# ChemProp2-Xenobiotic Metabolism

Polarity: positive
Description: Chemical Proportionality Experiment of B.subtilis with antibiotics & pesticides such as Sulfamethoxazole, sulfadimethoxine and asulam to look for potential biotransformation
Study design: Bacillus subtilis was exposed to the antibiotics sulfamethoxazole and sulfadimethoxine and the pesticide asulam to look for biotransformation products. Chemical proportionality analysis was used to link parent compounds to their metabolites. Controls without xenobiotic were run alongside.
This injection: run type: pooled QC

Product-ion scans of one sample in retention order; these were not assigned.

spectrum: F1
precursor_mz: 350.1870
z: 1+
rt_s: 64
mz_values: [57.0604, 57.0709, 74.0971, 96.0791, 132.0553, 214.8454]
intensity_values: [5, 6, 100, 13, 55, 7]

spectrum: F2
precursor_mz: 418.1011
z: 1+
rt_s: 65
mz_values: [72.0201, 74.0970, 123.0863, 184.9729, 218.9049, 303.3308]
intensity_values: [5, 100, 5, 6, 24, 10]

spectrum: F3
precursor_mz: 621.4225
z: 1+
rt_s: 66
mz_values: [74.0971, 147.1857, 183.1624, 185.1594]
intensity_values: [100, 10, 49, 12]

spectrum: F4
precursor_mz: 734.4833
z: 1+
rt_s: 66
mz_values: [74.0971, 75.1003, 147.1856, 183.1625, 184.1667, 185.1594, 186.1631, 294.2262, 403.2924, 405.2888]
intensity_values: [100, 3, 12, 50, 3, 46, 2, 3, 2, 2]

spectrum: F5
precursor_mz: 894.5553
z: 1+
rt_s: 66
mz_values: [74.0971, 147.1857, 183.1624, 184.1661, 185.1593, 292.2283, 294.2259, 401.2935, 403.2912, 405.2878]
intensity_values: [83, 17, 100, 3, 32, 7, 5, 15, 21, 4]

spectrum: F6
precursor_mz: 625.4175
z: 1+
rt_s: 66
mz_values: [57.0704, 74.0971, 75.1003, 147.1858, 183.1625, 184.1656, 185.1593]
intensity_values: [2, 100, 3, 10, 26, 2, 37]

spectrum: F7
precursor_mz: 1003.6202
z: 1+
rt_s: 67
mz_values: [74.0971, 147.1856, 183.1624, 185.1593, 220.1459, 292.2278, 294.2266, 401.2935, 403.2912, 405.2867]
intensity_values: [65, 15, 100, 28, 4, 8, 5, 28, 28, 5]

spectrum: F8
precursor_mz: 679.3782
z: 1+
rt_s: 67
mz_values: [74.0971, 96.0789, 132.0552, 134.0524, 183.1623, 185.1597, 205.1440, 219.1259, 241.1201, 352.1835]
intensity_values: [67, 9, 100, 20, 21, 7, 14, 9, 12, 9]

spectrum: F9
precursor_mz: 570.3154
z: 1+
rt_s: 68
mz_values: [58.9725, 74.0971, 96.0787, 132.0553, 134.0523, 183.1622, 205.1447, 220.2079, 241.1205, 562.5115]
intensity_values: [3, 72, 14, 100, 24, 11, 9, 11, 6, 3]

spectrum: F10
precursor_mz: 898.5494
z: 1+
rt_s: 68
mz_values: [74.0971, 132.0551, 147.1857, 183.1625, 184.1651, 185.1596, 294.2260, 303.3189, 403.2921, 405.2888]
intensity_values: [100, 5, 20, 73, 6, 74, 5, 10, 15, 19]

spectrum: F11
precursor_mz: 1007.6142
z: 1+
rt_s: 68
mz_values: [74.0971, 147.1859, 183.1625, 185.1595, 294.2237, 366.0998, 401.2957, 403.2923, 405.2896, 435.5137]
intensity_values: [81, 17, 100, 73, 10, 6, 9, 39, 30, 6]

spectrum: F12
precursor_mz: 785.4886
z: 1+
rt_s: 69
mz_values: [74.0971, 147.1859, 183.1624, 185.1595, 292.2284, 303.3235, 378.3057, 401.2943, 403.2913, 633.6572]
intensity_values: [100, 18, 94, 41, 6, 7, 3, 7, 11, 3]

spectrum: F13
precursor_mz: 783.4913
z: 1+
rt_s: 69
mz_values: [67.0831, 74.0971, 147.1860, 183.1625, 185.1596, 292.2281, 294.2249, 303.3232, 401.2941, 403.2914]
intensity_values: [2, 94, 15, 100, 18, 9, 3, 2, 14, 7]

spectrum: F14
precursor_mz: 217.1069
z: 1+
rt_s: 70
mz_values: [55.0549, 83.0496, 89.0601, 101.0601, 111.0443, 129.0544, 155.0703, 173.0812, 202.0807, 217.1056]
intensity_values: [11, 19, 11, 10, 54, 12, 76, 47, 16, 100]

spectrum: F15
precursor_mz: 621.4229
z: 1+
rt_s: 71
mz_values: [57.0706, 74.0971, 147.1858, 183.1624, 185.1594]
intensity_values: [1, 100, 9, 47, 12]

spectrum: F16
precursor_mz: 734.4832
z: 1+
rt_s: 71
mz_values: [74.0971, 75.1004, 147.1856, 183.1624, 184.1668, 185.1594, 186.1622, 294.2254, 403.2901, 405.2872]
intensity_values: [100, 3, 12, 48, 3, 50, 2, 4, 2, 2]

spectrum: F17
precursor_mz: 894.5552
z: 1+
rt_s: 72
mz_values: [74.0971, 147.1856, 183.1624, 184.1653, 185.1594, 292.2289, 294.2246, 401.2937, 403.2911, 405.2880]
intensity_values: [84, 17, 100, 3, 34, 6, 5, 17, 24, 5]

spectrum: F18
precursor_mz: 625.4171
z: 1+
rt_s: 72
mz_values: [74.0971, 75.1003, 147.1856, 183.1624, 184.1657, 185.1595, 186.1624, 187.0184]
intensity_values: [100, 2, 10, 27, 2, 39, 1, 1]

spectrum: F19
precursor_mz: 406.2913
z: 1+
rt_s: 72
mz_values: [56.0353, 74.0971, 75.1002, 166.8681, 195.9366, 218.7528, 303.3040, 303.3430]
intensity_values: [7, 100, 31, 6, 8, 14, 7, 8]

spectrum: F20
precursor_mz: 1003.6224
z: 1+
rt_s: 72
mz_values: [74.0971, 147.1859, 183.1625, 185.1594, 217.7792, 217.8060, 292.2280, 401.2950, 403.2916, 405.2891]
intensity_values: [65, 14, 100, 22, 9, 6, 6, 23, 34, 5]

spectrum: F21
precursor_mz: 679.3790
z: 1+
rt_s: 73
mz_values: [74.0970, 96.0789, 132.0552, 134.0524, 183.1620, 185.1586, 205.1441, 219.1120, 241.1211, 350.1868]
intensity_values: [66, 6, 100, 17, 23, 9, 18, 8, 13, 7]

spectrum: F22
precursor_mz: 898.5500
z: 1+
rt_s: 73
mz_values: [74.0971, 147.1856, 183.1625, 184.1664, 185.1593, 294.2257, 303.3141, 303.3565, 403.2919, 405.2896]
intensity_values: [100, 18, 74, 5, 63, 8, 9, 5, 21, 18]

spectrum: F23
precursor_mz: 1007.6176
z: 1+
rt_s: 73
mz_values: [74.0971, 147.1855, 183.1626, 185.1594, 220.1591, 303.3314, 401.2951, 403.2898, 405.2861, 687.2858]
intensity_values: [84, 19, 100, 71, 18, 8, 8, 40, 30, 7]

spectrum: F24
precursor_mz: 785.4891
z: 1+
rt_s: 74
mz_values: [74.0971, 147.1857, 183.1624, 185.1596, 220.2328, 281.0646, 292.2288, 294.2237, 401.2936, 403.2903]
intensity_values: [100, 16, 84, 29, 7, 3, 4, 4, 3, 8]

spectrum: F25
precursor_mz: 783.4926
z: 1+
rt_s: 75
mz_values: [74.0971, 147.1858, 183.1626, 184.1645, 185.1593, 292.2278, 401.2949, 403.2910, 423.2965, 594.2078]
intensity_values: [91, 15, 100, 3, 15, 8, 10, 6, 2, 2]

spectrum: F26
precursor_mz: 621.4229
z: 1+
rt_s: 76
mz_values: [57.0706, 74.0971, 147.1857, 183.1624, 185.1593, 218.8331]
intensity_values: [1, 100, 8, 49, 12, 1]

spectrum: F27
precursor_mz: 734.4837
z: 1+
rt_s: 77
mz_values: [74.0971, 75.1003, 147.1858, 183.1624, 184.1660, 185.1593, 186.1620, 294.2259, 403.2901, 405.2875]
intensity_values: [100, 3, 12, 49, 3, 45, 2, 3, 2, 2]

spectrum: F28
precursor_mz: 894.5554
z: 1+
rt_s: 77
mz_values: [74.0971, 147.1856, 183.1624, 184.1658, 185.1594, 292.2282, 294.2256, 401.2946, 403.2910, 405.2852]
intensity_values: [90, 16, 100, 2, 32, 6, 5, 16, 25, 4]

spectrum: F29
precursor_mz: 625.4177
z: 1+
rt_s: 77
mz_values: [57.0707, 74.0971, 75.1005, 147.1858, 183.1626, 184.1657, 185.1594, 303.3211, 557.1868]
intensity_values: [1, 100, 3, 9, 22, 2, 34, 2, 1]

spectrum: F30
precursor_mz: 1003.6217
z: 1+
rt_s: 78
mz_values: [74.0971, 147.1859, 183.1625, 185.1594, 292.2274, 294.2255, 303.3133, 401.2943, 403.2913, 405.2867]
intensity_values: [57, 17, 100, 31, 6, 6, 3, 24, 31, 5]

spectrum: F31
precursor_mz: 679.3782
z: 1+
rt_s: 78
mz_values: [74.0971, 96.0790, 132.0553, 134.0522, 183.1626, 205.1447, 219.1066, 241.1212, 350.1885, 352.1832]
intensity_values: [65, 9, 100, 18, 22, 17, 7, 11, 8, 7]

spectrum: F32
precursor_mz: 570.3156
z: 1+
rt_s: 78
mz_values: [74.0971, 96.0786, 132.0552, 134.0523, 183.1620, 205.1436, 217.8382, 217.8636, 241.1212, 303.3304]
intensity_values: [70, 11, 100, 26, 11, 10, 15, 7, 7, 6]

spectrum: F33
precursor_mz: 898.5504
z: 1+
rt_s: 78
mz_values: [74.0971, 75.1003, 147.1852, 183.1625, 184.1662, 185.1595, 294.2249, 303.3230, 403.2911, 405.2908]
intensity_values: [100, 5, 20, 84, 5, 81, 8, 11, 24, 21]

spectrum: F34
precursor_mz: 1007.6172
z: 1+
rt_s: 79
mz_values: [74.0971, 147.1857, 183.1623, 184.1661, 185.1595, 294.2253, 303.3293, 401.2950, 403.2916, 405.2869]
intensity_values: [100, 25, 98, 10, 85, 10, 14, 15, 50, 40]

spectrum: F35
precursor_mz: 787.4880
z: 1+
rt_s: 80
mz_values: [74.0971, 147.1856, 182.9735, 183.1626, 185.1596, 294.2248, 403.2909, 405.2856, 508.7105, 604.0497]
intensity_values: [100, 10, 4, 65, 52, 5, 9, 5, 4, 4]

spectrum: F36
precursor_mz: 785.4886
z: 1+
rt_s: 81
mz_values: [74.0971, 147.1855, 183.1624, 185.1594, 292.2274, 294.2239, 303.3089, 303.3430, 401.2928, 403.2893]
intensity_values: [100, 16, 92, 34, 6, 5, 4, 4, 5, 12]

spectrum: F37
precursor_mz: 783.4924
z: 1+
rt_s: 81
mz_values: [74.0970, 147.1858, 175.0983, 183.1624, 185.1596, 250.9329, 292.2272, 401.2934, 403.2928, 451.3799]
intensity_values: [92, 15, 2, 100, 17, 2, 8, 8, 9, 2]

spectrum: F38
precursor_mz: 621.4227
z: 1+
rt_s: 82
mz_values: [57.0707, 74.0970, 147.1856, 183.1623, 185.1593]
intensity_values: [1, 100, 9, 50, 12]

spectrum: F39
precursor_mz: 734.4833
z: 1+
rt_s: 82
mz_values: [74.0971, 75.1004, 147.1856, 183.1624, 184.1659, 185.1593, 186.1635, 294.2253, 403.2912, 405.2878]
intensity_values: [100, 3, 12, 53, 3, 50, 2, 3, 1, 2]

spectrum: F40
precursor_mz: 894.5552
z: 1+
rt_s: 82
mz_values: [74.0971, 147.1857, 183.1624, 184.1658, 185.1594, 292.2279, 294.2257, 401.2940, 403.2915, 405.2894]
intensity_values: [88, 17, 100, 2, 30, 7, 5, 16, 24, 4]

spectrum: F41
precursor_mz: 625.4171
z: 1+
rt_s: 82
mz_values: [57.0706, 74.0971, 75.1003, 147.1856, 183.1625, 184.1653, 185.1593]
intensity_values: [2, 100, 3, 9, 26, 2, 37]

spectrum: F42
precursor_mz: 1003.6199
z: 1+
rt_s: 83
mz_values: [74.0971, 147.1857, 183.1623, 184.1658, 185.1595, 292.2287, 294.2242, 401.2943, 403.2910, 405.2874]
intensity_values: [62, 16, 100, 2, 29, 7, 4, 25, 31, 5]

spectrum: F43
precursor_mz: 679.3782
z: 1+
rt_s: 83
mz_values: [74.0971, 96.0788, 132.0552, 134.0522, 183.1626, 185.1592, 205.1437, 219.1091, 241.1205, 350.1853]
intensity_values: [64, 11, 100, 19, 22, 8, 14, 10, 11, 8]

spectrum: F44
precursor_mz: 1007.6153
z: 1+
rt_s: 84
mz_values: [74.0970, 147.1850, 183.1621, 185.1594, 294.2239, 303.3173, 401.2906, 403.2934, 405.2856, 719.8723]
intensity_values: [87, 18, 100, 74, 9, 11, 7, 39, 22, 8]

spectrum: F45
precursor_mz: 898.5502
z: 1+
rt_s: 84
mz_values: [74.0971, 75.1002, 147.1853, 183.1624, 184.1665, 185.1592, 186.1628, 294.2239, 403.2923, 405.2879]
intensity_values: [100, 5, 20, 75, 5, 66, 5, 9, 21, 21]

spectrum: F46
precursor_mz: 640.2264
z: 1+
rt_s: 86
mz_values: [74.0972, 183.1620, 303.3404, 389.6710]
intensity_values: [100, 12, 10, 6]

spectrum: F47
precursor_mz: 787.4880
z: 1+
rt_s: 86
mz_values: [74.0971, 132.0556, 147.1857, 183.1623, 184.1659, 185.1593, 294.2217, 303.3146, 303.3496, 403.2917]
intensity_values: [100, 4, 15, 67, 4, 53, 7, 7, 7, 9]

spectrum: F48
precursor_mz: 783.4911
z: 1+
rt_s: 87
mz_values: [74.0970, 100.1147, 147.1853, 183.1623, 185.1591, 292.2296, 294.2272, 401.2896, 403.2908, 736.8821]
intensity_values: [86, 2, 13, 100, 14, 9, 3, 9, 6, 2]

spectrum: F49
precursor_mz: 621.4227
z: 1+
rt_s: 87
mz_values: [57.0707, 74.0971, 147.1857, 183.1624, 185.1594]
intensity_values: [1, 100, 10, 52, 12]

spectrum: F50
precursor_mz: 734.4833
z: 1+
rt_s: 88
mz_values: [74.0971, 75.1004, 147.1858, 183.1624, 184.1661, 185.1593, 186.1629, 294.2253, 403.2932, 405.2894]
intensity_values: [100, 2, 13, 50, 3, 50, 1, 3, 2, 1]

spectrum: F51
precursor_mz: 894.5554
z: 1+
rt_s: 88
mz_values: [74.0971, 147.1857, 183.1624, 184.1658, 185.1594, 292.2288, 294.2250, 401.2937, 403.2910, 405.2885]
intensity_values: [89, 16, 100, 3, 32, 5, 4, 15, 20, 5]

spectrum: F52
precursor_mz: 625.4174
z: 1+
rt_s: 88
mz_values: [57.0707, 74.0971, 75.1003, 147.1857, 175.0193, 183.1626, 184.1658, 185.1594, 303.3302, 338.2867]
intensity_values: [2, 100, 3, 9, 1, 23, 2, 32, 2, 1]

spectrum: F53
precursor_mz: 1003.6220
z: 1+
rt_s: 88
mz_values: [74.0971, 147.1856, 183.1624, 185.1594, 292.2281, 294.2242, 401.2939, 403.2919, 405.2881, 957.1808]
intensity_values: [66, 13, 100, 28, 5, 4, 28, 31, 6, 2]

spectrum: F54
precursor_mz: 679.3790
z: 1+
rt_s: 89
mz_values: [74.0971, 96.0791, 132.0552, 134.0522, 183.1624, 185.1592, 205.1440, 241.1210, 350.1852, 352.1829]
intensity_values: [67, 8, 100, 18, 20, 10, 16, 10, 9, 8]

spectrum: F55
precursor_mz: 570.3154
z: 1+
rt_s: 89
mz_values: [74.0971, 96.0791, 132.0552, 134.0522, 183.1620, 205.1437, 241.1207, 243.1161, 303.3367, 391.8838]
intensity_values: [70, 14, 100, 26, 9, 8, 4, 3, 5, 3]

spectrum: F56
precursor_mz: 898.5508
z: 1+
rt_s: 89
mz_values: [74.0971, 147.1851, 183.1624, 184.1660, 185.1593, 224.7932, 294.2251, 403.2921, 405.2865, 407.2862]
intensity_values: [100, 18, 72, 4, 67, 4, 6, 20, 18, 4]

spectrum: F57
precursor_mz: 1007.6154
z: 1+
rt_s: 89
mz_values: [74.0971, 147.1853, 183.1623, 185.1597, 220.2759, 401.2924, 403.2921, 405.2881, 811.9962, 977.2208]
intensity_values: [78, 16, 100, 76, 9, 7, 41, 27, 7, 6]

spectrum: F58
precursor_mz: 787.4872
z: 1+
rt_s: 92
mz_values: [74.0971, 132.0552, 147.1851, 183.1624, 185.1596, 294.2221, 303.3183, 303.3505, 403.2899, 405.2860]
intensity_values: [100, 4, 18, 67, 53, 4, 7, 5, 6, 10]

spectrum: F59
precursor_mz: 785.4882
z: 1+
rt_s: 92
mz_values: [74.0971, 147.1857, 183.1624, 185.1596, 292.2276, 294.2233, 303.3272, 401.2937, 403.2895, 405.2874]
intensity_values: [100, 15, 99, 36, 5, 3, 3, 4, 11, 3]

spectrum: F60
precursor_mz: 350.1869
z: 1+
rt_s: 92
mz_values: [74.0971, 96.0785, 132.0553, 144.0575, 219.1852, 219.2097, 271.2850]
intensity_values: [100, 9, 54, 6, 11, 13, 6]

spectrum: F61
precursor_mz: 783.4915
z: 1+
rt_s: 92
mz_values: [74.0971, 107.9505, 108.0454, 147.1855, 183.1624, 185.1595, 292.2278, 401.2919, 403.2921, 652.4901]
intensity_values: [93, 2, 2, 15, 100, 14, 7, 11, 10, 2]

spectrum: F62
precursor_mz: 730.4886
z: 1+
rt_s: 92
mz_values: [74.0971, 147.1857, 183.1624, 185.1594, 292.2282, 294.2251, 401.2928, 403.2919]
intensity_values: [100, 13, 85, 17, 4, 2, 2, 2]

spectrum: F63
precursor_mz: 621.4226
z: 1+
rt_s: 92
mz_values: [57.0707, 74.0971, 147.1857, 183.1624, 185.1594]
intensity_values: [1, 100, 10, 51, 12]

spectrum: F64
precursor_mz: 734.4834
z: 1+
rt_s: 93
mz_values: [74.0971, 75.1003, 147.1856, 183.1624, 184.1667, 185.1594, 186.1631, 294.2252, 403.2932, 405.2881]
intensity_values: [100, 2, 12, 50, 2, 50, 2, 3, 2, 2]

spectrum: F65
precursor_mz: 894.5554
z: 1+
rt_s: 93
mz_values: [74.0971, 147.1857, 183.1624, 184.1651, 185.1593, 292.2281, 294.2257, 401.2940, 403.2910, 405.2880]
intensity_values: [82, 16, 100, 2, 32, 5, 5, 16, 22, 4]

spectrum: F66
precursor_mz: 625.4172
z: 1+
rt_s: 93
mz_values: [57.0706, 74.0971, 75.1005, 147.1859, 183.1625, 184.1657, 185.1594, 186.1622, 303.3422]
intensity_values: [2, 100, 3, 8, 25, 2, 38, 1, 2]

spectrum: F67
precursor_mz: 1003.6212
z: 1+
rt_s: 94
mz_values: [74.0971, 147.1855, 183.1625, 185.1593, 292.2268, 294.2247, 303.3223, 401.2933, 403.2912, 405.2863]
intensity_values: [63, 13, 100, 29, 5, 4, 4, 29, 30, 5]

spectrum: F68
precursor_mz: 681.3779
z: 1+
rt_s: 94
mz_values: [74.0971, 96.0788, 132.0552, 134.0521, 183.1630, 185.1591, 205.1441, 241.1198, 243.1196, 352.1831]
intensity_values: [64, 9, 100, 42, 17, 9, 16, 7, 12, 9]

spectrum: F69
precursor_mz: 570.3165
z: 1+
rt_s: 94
mz_values: [74.0971, 96.0792, 132.0553, 134.0522, 147.1854, 183.1626, 185.1594, 205.1444, 241.1201, 243.1176]
intensity_values: [69, 12, 100, 25, 3, 11, 4, 10, 4, 2]

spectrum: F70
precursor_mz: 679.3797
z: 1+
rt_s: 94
mz_values: [74.0971, 96.0789, 132.0552, 134.0522, 183.1622, 205.1449, 241.1209, 243.1176, 352.1837, 526.2898]
intensity_values: [71, 10, 100, 21, 23, 15, 9, 7, 8, 8]

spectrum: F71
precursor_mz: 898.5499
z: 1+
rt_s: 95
mz_values: [74.0970, 147.1856, 183.1624, 184.1659, 185.1594, 294.2240, 303.3121, 403.2913, 405.2882, 407.2854]
intensity_values: [100, 17, 72, 5, 69, 5, 7, 18, 21, 3]

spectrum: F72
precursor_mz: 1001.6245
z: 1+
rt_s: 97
mz_values: [74.0971, 147.1857, 183.1624, 185.1599, 292.2273, 386.3156, 401.2372, 401.2938, 403.2907, 803.6755]
intensity_values: [55, 15, 100, 10, 7, 2, 3, 35, 16, 2]

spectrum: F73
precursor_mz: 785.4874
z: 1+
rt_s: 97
mz_values: [74.0971, 147.1857, 183.1624, 184.1653, 185.1594, 292.2273, 294.2244, 401.2932, 403.2914, 405.2901]
intensity_values: [100, 19, 93, 3, 36, 5, 5, 7, 11, 3]

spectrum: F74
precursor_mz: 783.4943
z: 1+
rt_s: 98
mz_values: [74.0971, 147.1855, 183.1625, 185.1594, 283.3539, 292.2291, 294.2253, 303.3225, 401.2933, 403.2901]
intensity_values: [93, 15, 100, 15, 2, 8, 3, 4, 11, 7]

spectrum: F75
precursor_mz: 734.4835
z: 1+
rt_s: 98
mz_values: [74.0971, 75.1004, 147.1856, 183.1624, 184.1664, 185.1593, 218.7750, 294.2251, 403.2921, 405.2895]
intensity_values: [100, 3, 12, 51, 3, 49, 3, 3, 2, 2]

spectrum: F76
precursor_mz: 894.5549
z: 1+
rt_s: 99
mz_values: [74.0971, 147.1856, 183.1624, 184.1654, 185.1593, 292.2281, 294.2257, 401.2935, 403.2913, 405.2866]
intensity_values: [90, 18, 100, 2, 32, 6, 6, 15, 23, 5]

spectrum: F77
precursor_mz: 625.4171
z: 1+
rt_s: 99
mz_values: [57.0707, 74.0971, 75.1003, 147.1857, 183.1625, 184.1667, 185.1593, 303.3364]
intensity_values: [1, 100, 3, 8, 24, 1, 31, 1]

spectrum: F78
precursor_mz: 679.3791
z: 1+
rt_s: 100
mz_values: [74.0971, 96.0788, 132.0552, 134.0520, 183.1624, 185.1597, 205.1448, 241.1212, 350.1870, 352.1828]
intensity_values: [67, 8, 100, 21, 25, 10, 14, 11, 6, 7]

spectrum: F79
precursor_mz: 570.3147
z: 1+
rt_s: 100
mz_values: [74.0971, 96.0787, 132.0553, 134.0523, 183.1626, 205.1443, 207.1413, 218.1024, 218.1273, 241.1213]
intensity_values: [68, 9, 100, 24, 14, 10, 5, 5, 16, 5]

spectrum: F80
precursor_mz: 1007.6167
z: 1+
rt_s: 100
mz_values: [74.0971, 147.1853, 183.1624, 185.1595, 219.1083, 294.2252, 296.2240, 401.2929, 403.2909, 405.2886]
intensity_values: [76, 18, 100, 55, 24, 6, 6, 8, 37, 32]

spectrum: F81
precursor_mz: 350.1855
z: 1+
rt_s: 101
mz_values: [74.0970, 90.8854, 96.0788, 132.0553, 219.9814, 263.8443, 280.1016, 303.3157]
intensity_values: [100, 5, 17, 64, 25, 6, 6, 9]

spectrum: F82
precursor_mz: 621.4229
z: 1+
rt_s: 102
mz_values: [57.0706, 74.0971, 147.1857, 183.1624, 185.1594]
intensity_values: [1, 100, 8, 49, 11]

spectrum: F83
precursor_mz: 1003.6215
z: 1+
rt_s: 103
mz_values: [74.0971, 147.1856, 183.1624, 184.1647, 185.1593, 292.2292, 294.2256, 401.2935, 403.2912, 405.2880]
intensity_values: [65, 15, 100, 3, 30, 7, 4, 25, 30, 7]

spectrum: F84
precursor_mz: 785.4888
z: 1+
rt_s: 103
mz_values: [70.0579, 74.0971, 147.1859, 183.1624, 185.1593, 292.2311, 294.2235, 303.3240, 403.2929, 452.7199]
intensity_values: [5, 100, 13, 98, 41, 7, 8, 13, 8, 5]

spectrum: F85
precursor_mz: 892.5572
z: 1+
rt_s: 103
mz_values: [74.0971, 147.1858, 183.1624, 185.1593, 232.8311, 292.2282, 294.2228, 401.2937, 403.2900, 544.7950]
intensity_values: [62, 16, 100, 11, 2, 6, 2, 28, 13, 2]

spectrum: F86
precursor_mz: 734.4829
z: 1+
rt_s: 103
mz_values: [74.0971, 75.1003, 147.1854, 183.1624, 184.1653, 185.1593, 294.2247, 303.3088, 303.3435, 403.2913]
intensity_values: [100, 3, 14, 56, 2, 53, 4, 2, 2, 3]

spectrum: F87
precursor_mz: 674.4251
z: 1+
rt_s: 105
mz_values: [74.0971, 147.1857, 183.1623, 185.1589, 303.3164, 303.3492, 314.9974, 401.2920, 425.3709, 546.8136]
intensity_values: [100, 10, 79, 13, 3, 3, 3, 3, 2, 2]

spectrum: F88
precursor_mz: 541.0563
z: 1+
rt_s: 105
mz_values: [65.0394, 68.0501, 92.0500, 108.0447, 110.0605, 116.0282, 156.0114, 271.0319, 303.3262]
intensity_values: [1, 5, 5, 21, 1, 5, 100, 35, 1]

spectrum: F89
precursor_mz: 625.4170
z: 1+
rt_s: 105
mz_values: [57.0706, 74.0971, 75.1004, 147.1857, 183.1624, 184.1657, 185.1594, 186.1638, 303.3163, 303.3536]
intensity_values: [1, 100, 3, 9, 25, 2, 33, 1, 2, 1]

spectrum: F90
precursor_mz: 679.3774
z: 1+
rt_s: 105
mz_values: [74.0970, 96.0787, 132.0551, 134.0521, 183.1626, 185.1591, 205.1443, 241.1209, 350.1853, 352.1833]
intensity_values: [62, 10, 100, 17, 21, 8, 17, 10, 6, 8]

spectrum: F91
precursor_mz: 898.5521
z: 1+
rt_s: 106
mz_values: [74.0971, 147.1849, 183.1623, 184.1653, 185.1592, 292.2281, 294.2253, 303.3408, 403.2902, 405.2881]
intensity_values: [100, 18, 78, 5, 73, 3, 6, 5, 19, 17]

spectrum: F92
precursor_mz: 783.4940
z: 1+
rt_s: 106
mz_values: [74.0970, 147.1854, 183.1623, 185.1595, 292.2273, 294.2242, 303.3129, 303.3483, 401.2976, 403.2901]
intensity_values: [99, 17, 100, 19, 8, 3, 2, 2, 11, 8]

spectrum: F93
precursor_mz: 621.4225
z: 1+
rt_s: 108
mz_values: [57.0706, 74.0970, 147.1856, 183.1623, 185.1593]
intensity_values: [1, 100, 9, 52, 13]

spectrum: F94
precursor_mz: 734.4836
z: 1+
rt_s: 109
mz_values: [74.0971, 75.1006, 147.1858, 183.1624, 184.1664, 185.1594, 186.1631, 294.2255, 403.2918, 405.2870]
intensity_values: [100, 3, 13, 53, 3, 51, 1, 3, 2, 2]

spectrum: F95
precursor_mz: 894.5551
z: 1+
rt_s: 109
mz_values: [74.0971, 147.1855, 183.1623, 184.1661, 185.1593, 292.2278, 294.2253, 401.2936, 403.2911, 405.2887]
intensity_values: [85, 16, 100, 2, 33, 7, 5, 16, 26, 5]

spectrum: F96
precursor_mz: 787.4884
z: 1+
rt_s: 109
mz_values: [74.0971, 132.0553, 147.1853, 183.1624, 184.1648, 185.1596, 294.2255, 403.2902, 405.2901, 732.0295]
intensity_values: [100, 7, 17, 72, 4, 46, 6, 5, 5, 4]

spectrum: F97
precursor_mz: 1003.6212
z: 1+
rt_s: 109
mz_values: [74.0971, 147.1854, 183.1624, 185.1592, 292.2291, 294.2256, 303.3161, 401.2940, 403.2913, 405.2878]
intensity_values: [64, 13, 100, 25, 4, 4, 3, 25, 27, 6]

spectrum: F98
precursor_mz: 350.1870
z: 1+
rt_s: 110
mz_values: [74.0971, 96.0791, 108.0844, 132.0551, 155.0883, 173.0941, 268.0029, 324.3879]
intensity_values: [100, 16, 7, 57, 6, 7, 7, 8]

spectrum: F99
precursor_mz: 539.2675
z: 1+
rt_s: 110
mz_values: [65.0471, 74.0971, 161.8232, 218.9831, 305.2164, 419.4636, 481.2623, 539.2682]
intensity_values: [7, 10, 6, 6, 7, 6, 40, 100]

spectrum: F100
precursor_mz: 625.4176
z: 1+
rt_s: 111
mz_values: [57.0706, 74.0971, 75.1001, 147.1860, 183.1624, 184.1649, 185.1594, 303.3401]
intensity_values: [1, 100, 4, 10, 25, 1, 37, 2]
